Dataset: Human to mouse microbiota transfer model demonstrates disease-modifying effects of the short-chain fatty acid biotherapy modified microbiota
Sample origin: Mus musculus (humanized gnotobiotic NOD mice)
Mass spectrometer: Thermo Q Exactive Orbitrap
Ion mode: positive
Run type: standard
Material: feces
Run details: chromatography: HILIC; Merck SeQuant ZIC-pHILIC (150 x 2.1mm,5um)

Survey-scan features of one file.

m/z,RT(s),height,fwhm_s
498.319,1684,3.5e5,16
538.433,1686,4.8e5,30
202.922,1686,3.2e5,8
122.080,1687,5.4e5,18
97.991,1687,4.9e5,27
243.207,1687,3.4e5,16
271.227,1688,3.9e5,10
156.113,1688,3.9e5,40
118.086,1688,2.3e5,18
333.184,1689,4.8e5,57
277.731,1689,4.3e5,14
165.066,1689,3.4e5,10
238.181,1689,2.9e5,4
141.114,1689,2.8e5,9
122.132,1689,2.8e5,11
87.100,1691,6.7e5,110
228.232,1691,3.5e5,6
92.042,1691,2.4e5,40
452.357,1692,5.0e5,14
680.452,1692,3.4e5,8
343.295,1693,5.0e5,13
95.061,1693,3.8e5,17
275.176,1693,3.8e5,17
302.566,1694,6.4e5,9
143.040,1694,2.8e5,31
256.155,1695,3.6e5,27
116.107,1695,3.0e5,22
574.434,1696,6.8e5,43
332.259,1696,4.0e5,11
277.731,1696,3.6e5,14
340.693,1696,3.3e5,9
152.107,1696,2.8e5,21
393.313,1697,3.4e5,17
170.118,1698,3.2e5,28
243.207,1698,2.4e5,6
120.081,1698,1.8e5,9
122.104,1699,5.6e5,27
401.247,1699,4.0e5,19
575.436,1699,3.4e5,15
141.114,1699,1.9e5,6
